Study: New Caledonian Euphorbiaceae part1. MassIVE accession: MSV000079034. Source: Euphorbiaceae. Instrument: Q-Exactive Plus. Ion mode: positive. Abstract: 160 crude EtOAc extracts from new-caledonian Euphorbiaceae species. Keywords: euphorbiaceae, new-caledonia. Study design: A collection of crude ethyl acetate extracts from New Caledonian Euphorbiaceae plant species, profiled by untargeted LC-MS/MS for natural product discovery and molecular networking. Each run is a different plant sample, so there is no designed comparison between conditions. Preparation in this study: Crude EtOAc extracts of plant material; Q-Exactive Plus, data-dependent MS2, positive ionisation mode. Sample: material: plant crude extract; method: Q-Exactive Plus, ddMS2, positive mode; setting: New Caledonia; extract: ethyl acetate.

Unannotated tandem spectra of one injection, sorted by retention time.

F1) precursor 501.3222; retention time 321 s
very strong (over 60%): 187.1485 | strong (25 to 60%): 95.0860; 107.0860; 111.0809; 119.0858; 121.1015; 133.1014; 135.1174; 145.1015; 161.1326; 163.1489; 175.1482; 189.1645; 201.1644 | medium (5 to 25%): 109.1015; 149.1328; 157.1017; 159.1172; 173.1331; 217.1207; 437.3042; 455.3154

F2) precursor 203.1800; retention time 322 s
very strong (over 60%): 203.1798 | strong (25 to 60%): 95.0861; 105.0704; 107.0860; 109.1017; 119.0859; 133.1015; 147.1171 | medium (5 to 25%): 67.0550; 69.0707; 81.0705; 91.0549; 93.0705; 121.1016; 123.1173; 143.0860; 161.1328; 175.1485 | weak (up to 5%): 79.0549; 84.9603; 135.1172; 185.1326

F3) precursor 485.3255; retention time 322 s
very strong (over 60%): 175.1487; 189.1643; 217.1593; 421.3124; 439.3230; 485.3278 | strong (25 to 60%): 119.0861; 121.1018; 159.1171; 161.1329; 173.1330; 187.1486; 189.1284; 199.1485; 203.1439; 231.1385; 249.1490; 403.3018; 449.3070; 467.3168 | medium (5 to 25%): 133.1015; 440.3270

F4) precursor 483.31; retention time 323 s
very strong (over 60%): 187.1485 | strong (25 to 60%): 95.0861; 119.0860; 121.1015 | medium (5 to 25%): 105.0705; 107.0859; 133.1017; 135.1172; 145.1016; 147.1170; 159.1171; 161.1331; 163.1483; 173.1326; 175.1483; 185.1320; 188.1516; 189.1639; 201.1641; 419.2954; 437.3069; 483.3144

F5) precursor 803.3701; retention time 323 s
very strong (over 60%): 503.2113; 603.2640 | strong (25 to 60%): 703.3160 | medium (5 to 25%): 63.9277; 303.1058; 403.1579; 441.2104; 504.2143; 541.2642; 604.2675; 704.3192; 803.3677 | weak (up to 5%): 63.9240; 341.1598; 542.2652; 641.3137

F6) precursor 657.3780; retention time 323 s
very strong (over 60%): 187.0368; 657.3766 | strong (25 to 60%): 493.3300 | medium (5 to 25%): 63.9687; 449.3401; 494.3325; 613.3874 | weak (up to 5%): 63.9650; 188.0408

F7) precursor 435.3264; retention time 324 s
very strong (over 60%): 95.0860; 119.0858; 145.1013; 159.1169; 175.1483; 201.1640; 435.3277 | strong (25 to 60%): 81.0704; 105.0703; 107.0860; 109.1016; 121.1015; 133.1013; 135.1171; 147.1170; 161.1326; 173.1328; 187.1484; 189.1639; 199.1484; 213.1640; 389.3212

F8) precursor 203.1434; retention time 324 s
very strong (over 60%): 143.0857; 203.1434 | strong (25 to 60%): 133.1013; 147.1170; 185.1327 | medium (5 to 25%): 69.0706; 81.0705; 84.9603; 93.0705; 95.0861; 105.0703; 107.0860; 109.1016; 119.0494; 119.0859; 121.1015; 145.1010; 157.1013; 159.1170; 161.0961; 161.1326; 175.1486

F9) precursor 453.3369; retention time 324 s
very strong (over 60%): 95.0861; 107.0861; 109.1017; 119.0859; 121.1016; 133.1016; 159.1172; 175.1485; 187.1485; 189.1642; 201.1642 | strong (25 to 60%): 81.0706; 93.0704; 105.0704; 135.1170; 145.1013; 147.1171; 161.1328; 173.1329; 203.1801; 213.1642; 215.1797

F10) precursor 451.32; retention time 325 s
very strong (over 60%): 119.0858; 133.1012; 135.0805; 175.1482; 187.1483; 201.1638; 203.1432 | strong (25 to 60%): 64.0335; 95.0859; 105.0701; 107.0859; 109.1015; 121.1013; 145.1011; 147.1169; 159.1171; 161.1325; 173.1328; 175.1116; 189.1638; 199.1480; 217.1591

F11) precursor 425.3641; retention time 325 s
very strong (over 60%): 81.0704; 95.0860 | strong (25 to 60%): 57.0706; 67.0549; 69.0705; 71.0862; 83.0861; 85.1017; 93.0703; 107.0859; 109.1015; 121.1014; 135.1169 | medium (5 to 25%): 55.0550; 79.0548; 97.1016; 105.0703; 119.0858; 123.1170; 149.1326; 163.1482; 389.3423

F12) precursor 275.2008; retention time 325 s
very strong (over 60%): 105.0703; 119.0858; 133.1013; 147.1169; 275.2007 | strong (25 to 60%): 67.0549; 81.0704; 91.0547; 93.0704; 95.0860; 107.0859; 145.1012 | medium (5 to 25%): 55.0549; 69.0705; 79.0548; 83.0861; 109.1015; 121.1014; 131.0856; 159.1168; 161.1327; 257.1903

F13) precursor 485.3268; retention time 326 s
very strong (over 60%): 175.1483; 189.1640; 231.1384; 249.1484; 421.3110; 439.3217; 467.3166; 485.3263 | strong (25 to 60%): 95.0860; 107.0859; 119.0858; 121.1014; 133.1012; 159.1171; 173.1328; 187.1487; 189.1273; 203.1431; 213.1272; 217.1589; 403.3002; 449.3051

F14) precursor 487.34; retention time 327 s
very strong (over 60%): 95.0863; 107.0862; 119.0863; 121.1018; 133.1017; 175.1489; 187.1490; 189.1650; 250.1525; 422.3145; 440.3267; 468.3206; 487.3435 | strong (25 to 60%): 81.0708; 105.0706; 109.1020; 135.1175; 159.1177; 161.1329; 173.1332; 190.1679; 469.3273

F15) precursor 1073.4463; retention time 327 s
very strong (over 60%): 281.1006; 367.1378 | strong (25 to 60%): 195.0636; 453.1751 | medium (5 to 25%): 213.0743; 282.1041; 299.1115; 368.1410; 385.1486; 454.1785; 471.1861; 539.2125; 625.2499 | weak (up to 5%): 540.2166; 557.2224; 643.2596; 711.2863

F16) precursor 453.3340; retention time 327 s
very strong (over 60%): 95.0863; 107.0862; 119.0860; 121.1017; 133.1017; 159.1176; 175.1486; 187.1488; 189.1644; 201.1646 | strong (25 to 60%): 81.0708; 93.0706; 109.1019; 123.1176; 135.1173; 145.1016; 147.1172; 161.1331; 173.1332; 199.1490; 213.1642; 215.1803

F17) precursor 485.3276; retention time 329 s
very strong (over 60%): 175.1488; 189.1642; 421.3119; 439.3233; 467.3167; 485.3280 | strong (25 to 60%): 95.0862; 107.0862; 119.0859; 121.1017; 133.1015; 159.1172; 173.1332; 187.1486; 189.1284; 203.1436; 213.1282; 231.1393; 249.1490; 383.2592; 425.3080; 449.3066

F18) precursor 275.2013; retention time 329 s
very strong (over 60%): 105.0705; 119.0860; 133.1016; 147.1172; 275.2014 | strong (25 to 60%): 81.0706; 91.0549; 95.0862 | medium (5 to 25%): 55.0551; 67.0550; 69.0706; 79.0551; 83.0862; 93.0704; 107.0861; 109.1017; 121.1017; 131.0859; 145.1017; 159.1173; 161.1331; 219.1746

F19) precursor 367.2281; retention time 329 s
very strong (over 60%): 107.0497 | strong (25 to 60%): 69.0707 | medium (5 to 25%): 108.0530; 121.0652; 137.0600; 205.1228; 243.1021; 255.1022; 299.1656; 311.1649 | weak (up to 5%): 135.0445; 149.0602; 161.0599; 227.1079; 256.1049; 312.1677; 367.2276

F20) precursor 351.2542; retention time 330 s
very strong (over 60%): 71.0863 | strong (25 to 60%): 67.0550; 69.0707; 79.0550; 81.0707; 91.0550; 93.0706; 95.0862; 99.0811; 105.0705; 107.0862; 121.1016; 151.1122 | medium (5 to 25%): 55.0551; 57.0344; 109.1018; 119.0861; 133.1016; 135.1173; 147.1174; 161.1330; 179.1436

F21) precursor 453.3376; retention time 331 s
very strong (over 60%): 95.0862; 107.0861; 119.0860; 159.1171; 187.1487; 189.1642; 201.1643; 215.1798 | strong (25 to 60%): 63.9243; 81.0705; 105.0704; 109.1017; 121.1017; 133.1014; 145.1016; 147.1171; 161.1329; 173.1330; 175.1487; 177.1643; 203.1801; 213.1641

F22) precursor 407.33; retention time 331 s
very strong (over 60%): 187.1486 | strong (25 to 60%): 81.0706; 95.0862; 105.0705; 107.0861; 109.1017; 119.0860; 121.1017; 133.1016; 145.1016; 149.1329; 159.1172; 173.1329; 175.1486; 189.1642; 201.1643; 213.1643; 407.3330 | medium (5 to 25%): 135.1172; 163.1485; 177.1642; 215.1798

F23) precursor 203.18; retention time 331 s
very strong (over 60%): 95.0862; 147.1172; 203.1800 | strong (25 to 60%): 105.0705; 107.0861; 109.1017; 119.0860; 133.1016; 161.1329 | medium (5 to 25%): 67.0550; 69.0707; 81.0706; 91.0549; 93.0705; 121.1016; 123.1173; 148.1203; 175.1487 | weak (up to 5%): 55.0551; 83.0862; 134.1047; 135.1171

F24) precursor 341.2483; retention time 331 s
very strong (over 60%): 135.0808 | medium (5 to 25%): 69.0343; 69.0707; 74.0608; 81.0706; 95.0861; 107.0860; 109.1017; 119.0859; 121.1015; 123.0811; 131.0859; 133.1013; 136.0843; 145.1015; 149.0962; 159.1172; 169.1015; 171.1168; 173.1330; 201.1642; 239.1799

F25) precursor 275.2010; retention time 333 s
very strong (over 60%): 105.0704; 107.0860; 119.0859; 133.1014; 147.1170; 149.0964; 275.2011 | strong (25 to 60%): 55.0550; 67.0550; 79.0549; 81.0705; 91.0548; 93.0705; 95.0860; 109.1016; 121.1015; 131.0858; 145.1014; 159.1171; 229.1953 | medium (5 to 25%): 69.0706; 107.0496

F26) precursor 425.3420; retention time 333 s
very strong (over 60%): 95.0861; 107.0860; 109.1016; 121.1015 | strong (25 to 60%): 81.0705; 93.0704; 119.0858; 123.1172; 133.1015; 135.1171; 145.1014; 147.1171; 149.1327; 159.1171; 161.1326; 173.1328; 175.1485; 177.1639; 187.1485; 189.1640; 201.1643; 203.1795

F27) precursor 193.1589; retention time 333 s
very strong (over 60%): 109.0652; 175.1483; 193.1589 | strong (25 to 60%): 93.0704; 95.0496; 107.0859; 119.0858; 123.1171; 133.1013; 135.1169 | medium (5 to 25%): 69.0705; 71.0499; 81.0704; 85.0654; 95.0860; 97.1016; 105.0705; 109.1015; 121.1015; 123.0808; 137.0961; 149.1328

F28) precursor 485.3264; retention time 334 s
very strong (over 60%): 95.0861; 175.1483; 187.1484; 189.1642; 421.3120; 467.3169 | strong (25 to 60%): 81.0705; 105.0704; 107.0858; 109.1014; 119.0857; 121.1014; 133.1015; 145.1012; 147.1169; 159.1171; 161.1327; 173.1326; 249.1486; 439.3222; 468.3202; 485.3270

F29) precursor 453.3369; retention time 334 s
very strong (over 60%): 95.0860; 107.0860; 109.1016; 119.0859; 121.1014; 133.1014; 187.1484; 189.1640; 201.1641 | strong (25 to 60%): 81.0705; 93.0706; 105.0703; 135.1170; 145.1015; 147.1170; 159.1170; 161.1327; 173.1327; 175.1485; 203.1798; 213.1636; 215.1799

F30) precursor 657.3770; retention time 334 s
very strong (over 60%): 657.3770 | medium (5 to 25%): 63.9212; 63.9250; 187.0369; 493.3305; 613.3878 | weak (up to 5%): 102.9099; 278.1538; 308.8685; 434.1888; 449.3390; 494.3326; 579.5360; 652.7018
